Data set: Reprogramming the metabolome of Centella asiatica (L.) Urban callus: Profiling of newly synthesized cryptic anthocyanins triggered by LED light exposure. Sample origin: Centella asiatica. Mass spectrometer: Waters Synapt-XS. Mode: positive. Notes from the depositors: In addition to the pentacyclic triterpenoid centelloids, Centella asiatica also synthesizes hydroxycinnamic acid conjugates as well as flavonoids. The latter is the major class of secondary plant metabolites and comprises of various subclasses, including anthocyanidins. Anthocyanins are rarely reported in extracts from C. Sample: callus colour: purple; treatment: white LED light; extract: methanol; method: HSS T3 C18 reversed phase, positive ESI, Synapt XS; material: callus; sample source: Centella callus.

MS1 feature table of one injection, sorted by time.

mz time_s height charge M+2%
398.160 333 5.7e2 1 -
217.172 333 4.3e2 - -
194.134 334 2.7e2 - -
397.200 334 6.7e2 - -
169.089 334 2.5e2 - -
459.246 334 2.3e2 - -
401.137 335 3.3e2 - -
163.052 335 3.3e2 - -
361.207 336 3.8e2 - -
194.133 336 2.8e2 - -
419.186 336 5.7e2 - -
213.140 337 7.6e2 - -
227.157 337 6.0e2 - -
195.129 337 4.4e2 - -
238.087 337 2.3e2 - -
354.310 337 2.4e2 - -
361.212 337 2.8e2 - -
191.009 338 2.3e2 - -
302.085 339 2.3e2 - -
431.180 339 3.1e2 - -
371.293 340 7.3e2 - -
191.008 340 2.4e2 - -
302.172 341 4.4e2 - -
171.161 341 3.3e2 - -
147.056 342 6.4e2 - -
194.131 342 2.6e2 - -
149.086 342 2.2e2 - -
302.085 342 2.5e2 - -
307.142 342 2.4e2 - -
301.145 342 3.2e2 - -
470.171 342 2.4e2 - -
302.174 343 6.1e2 1 -
287.146 343 3.0e2 - -
429.168 344 3.7e2 1 -
417.218 344 2.3e2 - -
429.179 344 2.7e2 - -
677.304 345 2.4e2 - -
397.203 345 3.8e2 1 -
677.319 345 2.6e2 - -
419.174 345 2.3e2 - -
370.225 346 2.5e2 - -
214.102 346 3.5e2 - -
280.111 347 5.1e2 - -
158.109 347 3.4e2 - -
413.096 347 3.4e2 - -
413.107 347 3.3e2 - -
354.313 347 2.4e2 - -
389.131 347 2.2e2 - -
361.207 348 3.0e2 - -
171.163 349 3.0e2 - -
191.008 350 3.5e2 - -
397.201 351 4.4e2 - -
345.172 351 5.5e2 1 -
217.171 351 4.1e2 - -
419.183 351 3.2e2 - -
358.196 351 2.4e2 - -
391.122 351 2.3e2 - -
241.173 352 4.5e2 - -
176.088 352 3.1e2 - -
211.160 353 6.2e2 - -
317.143 353 5.2e2 - -
195.081 353 3.6e2 - -
330.189 353 3.2e2 1 -
238.173 353 2.9e2 - -
507.249 353 2.2e2 - -
404.144 353 2.2e2 - -
312.188 354 6.5e2 - -
317.146 354 5.1e2 1 -
409.106 354 3.0e2 - -
354.312 355 2.3e2 - -
404.150 355 2.9e2 - -
280.118 355 2.8e2 - -
194.132 355 2.7e2 - -
421.242 355 2.5e2 - -
265.173 355 2.4e2 - -
245.114 356 2.7e2 - -
470.280 356 2.4e2 - -
224.145 356 3.6e2 - -
389.137 357 2.3e2 - -
432.255 357 2.2e2 - -
171.163 358 2.7e2 - -
376.191 358 3.0e2 - -
376.185 358 2.9e2 - -
331.127 358 2.2e2 - -
158.973 358 3.4e2 - -
326.170 359 4.2e2 - -
190.104 359 3.6e2 - -
311.100 359 3.2e2 - -
280.118 359 2.9e2 - -
245.118 359 2.6e2 - -
412.123 359 2.3e2 - -
431.248 359 7.5e2 - -
365.150 359 2.6e2 - -
391.188 360 2.4e2 - -
441.277 360 2.2e2 - -
369.109 360 6.7e2 - -
365.158 360 2.9e2 - -
225.143 360 2.6e2 - -
509.214 360 2.3e2 1 -
247.185 360 3.2e2 - -
